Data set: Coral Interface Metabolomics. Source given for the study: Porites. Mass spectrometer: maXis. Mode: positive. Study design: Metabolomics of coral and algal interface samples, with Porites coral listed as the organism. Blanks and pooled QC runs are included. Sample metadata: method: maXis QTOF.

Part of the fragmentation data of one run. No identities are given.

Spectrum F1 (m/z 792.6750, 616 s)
755.5422 : 10
603.0663 : 8
531.3303 : 7
504.4609 : 9
479.1846 : 8
467.2755 : 8
448.3568 : 8
426.3434 : 20
425.3420 : 26
408.3275 : 24
407.3304 : 100
397.1475 : 8
356.2840 : 8
339.8264 : 8
308.0924 : 8
254.8289 : 9
186.1267 : 9
109.0304 : 9

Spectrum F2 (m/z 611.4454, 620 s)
611.4478 : 100
350.9386 : 12
287.1354 : 13
265.0750 : 15
237.1069 : 12
229.9934 : 12
218.9183 : 15
196.8650 : 11
168.1058 : 12
159.8185 : 16
152.0068 : 15
140.9059 : 14
137.1083 : 11
133.0910 : 12
123.1227 : 12
113.1007 : 13
93.0744 : 14
80.9485 : 15

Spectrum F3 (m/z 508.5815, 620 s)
508.5802 : 100
505.3365 : 6
469.3792 : 6
467.8387 : 6
365.1639 : 6
365.1297 : 6
360.1744 : 6
348.1178 : 7
327.8087 : 6
291.0358 : 7
256.2621 : 7
188.1990 : 6
176.0639 : 7
161.0220 : 6
151.0119 : 12
124.0875 : 7
113.1325 : 7
107.9672 : 6

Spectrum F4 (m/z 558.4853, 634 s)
558.4850 : 100
549.3726 : 1
535.0743 : 2
513.2527 : 2
433.0167 : 2
386.3854 : 1
374.3325 : 2
309.1706 : 2
287.1284 : 1
281.1100 : 2
239.1211 : 2
233.1902 : 2
199.1469 : 1
197.0792 : 1
195.1109 : 1
181.0999 : 1
153.0901 : 2
125.0422 : 2

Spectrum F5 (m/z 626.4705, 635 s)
623.4661 : 5
611.4360 : 5
560.4877 : 13
559.4862 : 49
558.4851 : 100
522.4021 : 4
371.2573 : 5
311.1556 : 4
294.2927 : 4
285.0130 : 4
262.2530 : 4
255.1234 : 5
235.0822 : 4
233.0809 : 4
232.1017 : 5
217.1301 : 4
177.1108 : 6
122.0944 : 4

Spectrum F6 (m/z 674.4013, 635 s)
672.4933 : 4
560.4930 : 14
559.4905 : 27
559.1343 : 5
558.4835 : 100
447.1994 : 3
439.2312 : 3
416.1985 : 3
406.2539 : 4
309.1776 : 3
302.2402 : 3
301.0939 : 3
250.2162 : 3
195.1139 : 3
174.0907 : 3
149.1023 : 4
139.0742 : 3
100.1141 : 3

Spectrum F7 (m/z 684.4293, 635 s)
603.4141 : 6
574.2634 : 6
561.4782 : 6
559.4855 : 47
558.4860 : 100
505.3080 : 5
438.7773 : 6
327.3219 : 6
307.2721 : 6
295.1493 : 7
262.2659 : 5
215.1516 : 7
207.0648 : 6
177.0909 : 5
175.1230 : 6
153.0655 : 5
148.0846 : 5
117.0916 : 7

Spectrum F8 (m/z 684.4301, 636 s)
560.4919 : 13
559.4927 : 47
558.4827 : 100
498.2494 : 8
367.2010 : 7
351.2237 : 8
280.9163 : 9
268.2744 : 7
258.8098 : 7
255.1706 : 7
197.1096 : 9
192.1070 : 8
186.1177 : 8
176.1132 : 8
148.9856 : 8
125.0864 : 8
97.0646 : 9
56.9722 : 7

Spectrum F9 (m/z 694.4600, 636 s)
691.4762 : 14
624.3988 : 12
596.3844 : 12
560.4872 : 21
559.4863 : 46
558.4834 : 100
448.8943 : 12
393.1703 : 13
337.0965 : 14
271.1571 : 12
270.7972 : 12
202.0606 : 12
198.8605 : 15
163.1243 : 13
163.0684 : 12
158.9620 : 12
130.1592 : 14
95.0462 : 13

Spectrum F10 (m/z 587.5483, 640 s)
587.5482 : 100
585.4731 : 3
584.7776 : 3
517.3387 : 3
461.3400 : 2
423.2486 : 3
342.8778 : 3
339.8697 : 3
296.9214 : 3
256.8220 : 3
249.1548 : 2
247.9764 : 3
243.2845 : 3
209.0693 : 3
196.8730 : 3
189.0259 : 3
180.1010 : 3
107.0836 : 2

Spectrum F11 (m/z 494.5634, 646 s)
494.5654 : 100
483.1378 : 14
431.2809 : 13
379.3334 : 12
371.1623 : 15
311.1835 : 13
271.1477 : 14
270.3201 : 14
242.2824 : 16
235.1278 : 15
206.0476 : 16
199.9977 : 12
196.8671 : 12
190.0244 : 12
184.8923 : 16
176.0554 : 12
149.0173 : 14
136.0902 : 13

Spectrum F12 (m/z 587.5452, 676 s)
587.5471 : 100
585.4747 : 36
459.3758 : 22
403.2628 : 20
339.1115 : 21
320.7845 : 22
270.0363 : 20
241.0788 : 20
239.0767 : 21
227.1798 : 20
208.8899 : 22
206.8819 : 20
197.1324 : 35
181.0814 : 38
168.0435 : 33
158.1089 : 21
119.0887 : 22
109.1028 : 25

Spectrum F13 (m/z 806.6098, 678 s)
806.6055 : 100
613.6005 : 8
576.2560 : 7
467.0290 : 7
446.1866 : 8
441.2456 : 7
369.1849 : 7
356.9622 : 8
297.2704 : 8
294.2858 : 7
287.2624 : 9
266.8408 : 7
233.1785 : 8
216.9294 : 22
206.8954 : 8
190.0189 : 8
124.0505 : 7
90.9783 : 7

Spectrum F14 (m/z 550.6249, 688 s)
550.6275 : 100
438.2891 : 12
407.2833 : 12
318.9951 : 11
309.2363 : 11
303.0349 : 11
298.3389 : 16
296.2981 : 21
278.2831 : 24
269.0660 : 12
250.7441 : 11
233.0288 : 19
226.9573 : 13
190.0277 : 14
151.0160 : 12
98.9201 : 12
90.9819 : 15
82.9570 : 11

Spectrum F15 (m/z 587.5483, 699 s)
587.5500 : 100
459.3247 : 13
417.0835 : 12
349.2975 : 12
337.1485 : 13
337.1006 : 18
329.1500 : 12
317.2022 : 13
290.9809 : 12
265.1068 : 13
250.1850 : 12
233.0322 : 13
230.9828 : 12
223.1143 : 12
196.1623 : 14
177.1255 : 12
140.0666 : 12
80.9458 : 15

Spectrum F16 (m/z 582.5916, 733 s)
538.5269 : 15
537.5540 : 21
324.2902 : 13
299.3062 : 45
283.2822 : 39
282.2773 : 100
281.2938 : 23
275.1759 : 16
249.1578 : 14
216.9223 : 12
198.8582 : 29
177.1149 : 17
176.0635 : 24
172.2022 : 12
165.1135 : 12
161.0115 : 13
89.0678 : 15
87.0458 : 15

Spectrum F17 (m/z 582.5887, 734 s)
580.5914 : 10
537.5281 : 12
407.2032 : 9
393.2293 : 8
323.0448 : 7
299.3027 : 32
296.0955 : 9
295.2136 : 8
283.2794 : 22
282.2787 : 100
281.2937 : 20
274.9510 : 7
272.8356 : 7
234.0070 : 8
197.0779 : 7
162.0495 : 7
135.0034 : 8
104.0057 : 8

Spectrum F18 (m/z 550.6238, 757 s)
550.6238 : 100
435.0047 : 16
331.1780 : 15
325.1606 : 14
299.3065 : 14
272.9742 : 18
234.0289 : 15
227.9593 : 14
226.9535 : 19
218.9236 : 15
202.0695 : 15
198.8665 : 15
176.0582 : 17
175.0408 : 15
168.0383 : 16
152.9672 : 16
151.0091 : 15
87.0439 : 15

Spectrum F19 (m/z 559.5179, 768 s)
559.5168 : 100
534.3164 : 13
443.3449 : 10
442.3284 : 12
413.3084 : 10
310.2729 : 10
295.1360 : 11
283.2641 : 17
233.0296 : 9
216.9165 : 12
181.0839 : 9
179.1100 : 9
170.0336 : 12
159.0401 : 10
137.0941 : 9
120.9878 : 11
111.0843 : 9
90.9728 : 11

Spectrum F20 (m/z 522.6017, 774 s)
522.6026 : 100
519.3682 : 13
456.1156 : 12
362.9003 : 13
345.2278 : 14
344.1613 : 13
339.0909 : 11
337.0988 : 14
329.1784 : 13
270.3151 : 12
249.1495 : 12
243.0065 : 14
200.8600 : 14
190.0227 : 12
155.9647 : 13
147.0036 : 13
132.9921 : 12
107.9746 : 11

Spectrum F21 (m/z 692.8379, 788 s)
689.3576 : 14
556.1548 : 12
487.8692 : 14
479.2404 : 14
363.0883 : 12
362.9209 : 11
352.8835 : 11
288.9398 : 11
284.2688 : 12
246.0104 : 12
234.8966 : 11
226.9498 : 100
218.9185 : 16
216.9257 : 59
158.9622 : 14
90.9778 : 22
87.0440 : 15
80.9508 : 11

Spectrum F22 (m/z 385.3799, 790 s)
328.1608 : 8
325.3244 : 27
324.3243 : 100
303.1397 : 7
300.1671 : 7
267.1270 : 10
258.0978 : 9
239.0859 : 8
230.1255 : 8
228.2357 : 9
214.1354 : 11
207.1308 : 9
185.1080 : 7
184.1680 : 9
180.0903 : 8
178.0580 : 9
175.0969 : 9
137.1313 : 8
